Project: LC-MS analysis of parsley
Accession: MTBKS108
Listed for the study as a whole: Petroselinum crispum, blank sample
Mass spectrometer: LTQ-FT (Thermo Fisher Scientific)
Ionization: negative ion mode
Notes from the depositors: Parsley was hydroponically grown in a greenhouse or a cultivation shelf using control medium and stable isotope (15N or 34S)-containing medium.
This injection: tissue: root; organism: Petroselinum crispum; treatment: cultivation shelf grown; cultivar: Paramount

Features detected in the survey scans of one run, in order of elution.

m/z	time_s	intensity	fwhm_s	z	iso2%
425.1427	2130	1.3e4	18	-	-
673.2918	2132	7.1e4	14	1	6
659.2403	2132	2.7e4	21	1	-
527.2348	2132	1.4e4	26	1	-
508.2036	2134	2.0e4	16	1	-
455.1769	2134	1.8e4	21	1	-
901.2254	2134	1.6e4	16	1	-
415.1376	2134	1.4e4	16	-	-
442.1566	2137	3.1e4	19	1	-
525.2191	2137	1.7e4	21	1	-
523.2034	2139	5.0e4	23	-	-
361.1503	2142	3.5e4	18	1	-
619.1514	2142	2.8e4	25	1	-
787.1935	2142	2.0e4	16	1	-
519.1719	2146	2.1e4	25	1	-
547.1305	2148	6.6e4	16	1	-
529.2501	2148	4.0e4	18	1	-
521.1876	2148	1.8e4	21	1	-
795.3287	2155	1.8e4	14	1	-
509.2239	2158	4.1e4	14	1	-
727.2081	2158	1.3e4	30	1	-
407.1016	2160	1.5e4	16	1	-
491.0898	2160	1.3e4	32	-	-
520.1308	2160	1.3e4	28	-	-
941.3507	2162	6.1e4	17	1	13
591.1564	2162	1.2e4	25	-	-
783.2348	2165	6.1e4	19	1	8
915.2778	2165	3.7e4	21	1	9
873.2302	2165	2.5e4	11	1	-
893.2020	2165	1.2e4	11	-	-
435.0603	2167	4.1e4	16	1	-
751.2662	2167	1.7e4	16	1	-
705.2608	2167	1.4e4	21	1	-
388.0884	2167	1.3e4	28	-	-
741.1880	2169	2.9e4	14	1	10
647.2190	2169	2.0e4	23	1	-
525.2190	2169	1.9e4	16	1	-
454.1354	2169	1.7e4	28	1	-
655.1511	2169	1.5e4	18	1	-
401.1089	2169	1.4e4	23	-	-
809.3081	2171	6.5e4	26	1	12
619.2241	2171	3.9e4	14	1	-
935.2465	2171	2.1e4	16	1	18
633.2037	2171	1.6e4	25	1	-
563.2344	2171	1.4e4	21	1	-
989.3148	2171	1.3e4	14	1	-
735.2345	2174	5.9e4	20	-	-
511.2031	2176	3.0e4	20	1	-
777.3393	2176	1.6e4	13	1	-
293.1240	2178	4.5e4	20	1	-
613.1772	2180	4.0e4	20	1	-
415.0880	2180	3.7e4	30	1	-
659.1826	2180	3.5e4	23	1	-
641.1722	2180	2.3e4	23	1	-
736.2380	2180	1.8e4	20	1	-
531.1355	2183	2.4e4	28	1	-
759.2347	2183	1.7e4	16	1	-
485.1776	2190	5.7e4	14	1	-
531.1831	2190	2.9e4	14	1	9
435.0603	2195	3.6e4	19	1	-
431.1195	2195	2.2e4	19	1	-
711.2351	2195	2.1e4	16	1	-
527.2346	2195	1.9e4	19	1	-
433.2078	2195	1.7e4	16	1	-
515.1405	2197	5.2e4	28	1	-
373.1503	2197	2.6e4	16	1	-
525.2191	2197	2.2e4	19	1	-
677.2293	2199	5.5e4	18	1	-
559.2395	2199	2.2e4	21	1	-
433.1716	2201	1.3e4	25	-	-
661.1980	2204	5.9e4	18	1	-
665.2297	2204	3.1e4	21	1	-
431.1560	2204	2.9e4	28	1	-
609.2035	2204	1.6e4	25	1	-
771.1983	2206	5.2e4	16	1	8
505.1928	2206	2.7e4	27	1	-
605.2088	2208	2.1e4	25	1	-
605.1724	2210	1.3e4	30	-	-
361.1503	2213	2.6e4	16	1	-
707.2404	2213	1.7e4	23	1	-
729.1879	2213	1.7e4	21	-	-
603.1930	2215	7.0e4	23	1	-
399.0931	2215	2.0e4	16	1	-
524.1987	2215	1.8e4	41	1	-
539.2345	2215	1.6e4	23	-	-
379.1609	2215	1.5e4	21	1	-
609.2764	2215	1.3e4	18	1	-
445.1352	2218	2.9e4	25	1	-
461.2028	2220	3.8e4	41	1	-
471.1507	2220	3.7e4	14	1	-
353.0877	2220	2.5e4	30	-	-
361.1767	2220	1.6e4	16	1	-
515.2345	2222	1.4e4	16	-	-
467.1770	2224	4.9e4	18	1	-
405.0497	2224	3.3e4	15	1	-
453.1977	2224	2.7e4	13	1	-
523.2035	2224	2.3e4	25	-	-
590.2453	2224	1.3e4	36	1	-
587.1254	2227	1.7e4	25	1	-
433.2079	2229	3.4e4	15	1	-
813.2092	2229	1.5e4	18	1	-
473.1663	2231	2.5e4	20	1	-
635.2194	2231	1.4e4	22	1	-
557.1512	2233	1.3e4	25	-	-
437.1219	2235	2.3e4	20	1	40
823.3058	2235	1.5e4	18	1	-
269.1029	2235	1.3e4	13	-	-
464.1411	2237	6.9e4	20	1	-
849.3037	2237	3.4e4	13	1	9
535.1667	2237	2.9e4	20	1	-
473.1300	2237	2.5e4	16	1	-
919.3089	2237	1.7e4	16	1	-
499.1459	2240	1.3e4	18	1	-
565.2501	2242	4.6e4	16	1	-
613.2348	2242	2.0e4	21	1	-
861.3035	2244	1.9e4	14	1	-
747.1990	2244	1.3e4	18	-	-
495.2083	2247	1.6e4	26	1	-
595.2974	2247	1.3e4	16	-	-
509.1512	2249	5.8e4	25	1	-
405.0497	2249	2.8e4	14	-	-
421.1650	2249	1.8e4	16	-	-
551.1773	2249	1.8e4	25	1	-
531.1356	2249	1.5e4	28	-	-
445.1352	2251	1.9e4	28	1	-
487.1459	2251	1.4e4	28	1	-
379.0671	2251	1.4e4	16	-	-
354.1016	2254	2.2e4	16	-	-
783.2681	2254	1.9e4	16	1	-
534.1829	2254	1.3e4	17	1	-
825.3224	2256	1.6e4	14	1	-
463.2187	2256	1.5e4	21	1	-
565.2136	2256	1.5e4	14	-	-
563.2346	2258	4.9e4	14	1	-
879.3324	2258	1.5e4	12	1	-
821.2547	2258	1.2e4	17	1	56
899.3020	2261	5.4e4	19	1	11
997.3569	2261	4.8e4	16	1	14
485.2242	2261	2.5e4	19	1	-
813.2093	2261	2.3e4	19	1	-
666.2405	2263	4.0e4	21	1	8
600.1934	2263	3.8e4	19	-	-
537.1979	2263	2.9e4	52	1	-
1121.4106	2263	1.9e4	14	1	19
573.1749	2263	1.7e4	19	1	35
671.2194	2263	1.6e4	21	1	-
561.1826	2263	1.5e4	28	1	-
387.1661	2265	1.8e4	19	1	-
725.1937	2267	1.5e4	18	1	-
533.1877	2270	3.3e4	16	1	-
824.2833	2270	1.5e4	16	1	23
727.2451	2270	1.4e4	21	1	-
563.1409	2270	1.3e4	14	1	-
489.1614	2270	1.2e4	18	-	-
677.2300	2272	2.6e4	16	1	-
613.2138	2272	2.0e4	37	1	-
505.1928	2277	4.7e4	21	1	6
603.1932	2277	2.2e4	23	1	-
525.1617	2279	3.3e4	28	1	-
1085.3734	2279	1.9e4	23	1	-
433.1716	2279	1.3e4	21	1	-
749.2145	2281	3.8e4	21	-	-
611.1616	2284	6.2e4	23	1	-
899.3563	2284	2.0e4	18	1	14
565.1563	2284	1.8e4	23	1	14
959.3419	2291	3.1e4	12	1	-
927.3161	2291	2.4e4	17	1	-
375.1310	2291	1.9e4	14	1	-
559.1668	2291	1.6e4	22	1	-
681.1672	2291	1.6e4	24	1	-
1089.3838	2293	4.4e4	14	1	17
1041.3838	2293	2.4e4	17	1	15
597.1823	2293	2.2e4	26	1	-
763.2300	2293	2.1e4	19	1	-
879.3158	2293	1.5e4	14	1	-
1055.3639	2293	1.3e4	17	1	26
485.2242	2298	2.0e4	22	1	-
521.1877	2298	1.6e4	22	1	-
517.1564	2303	3.5e4	24	1	-
509.2240	2303	2.8e4	17	1	-
827.1884	2303	1.9e4	17	1	-
489.1613	2303	1.8e4	17	1	-
315.0543	2303	1.6e4	33	1	-
801.2098	2308	1.8e4	16	1	-
711.2141	2308	1.7e4	24	1	-
497.2239	2310	4.4e4	68	1	-
327.1084	2310	2.8e4	21	1	-
619.1876	2310	1.4e4	26	1	-
747.1986	2312	3.7e4	19	1	7
617.1357	2312	1.8e4	26	-	-
649.2344	2319	1.7e4	21	1	-
460.1281	2319	1.4e4	14	-	-
699.2497	2322	2.7e4	19	1	-
499.2032	2324	3.0e4	19	1	-
679.2351	2326	4.0e4	19	1	8
411.1329	2326	2.4e4	31	1	-
674.2276	2326	1.4e4	28	-	-
523.2034	2329	2.5e4	24	1	-
603.1567	2329	1.5e4	26	1	-
461.1300	2329	1.3e4	16	1	-
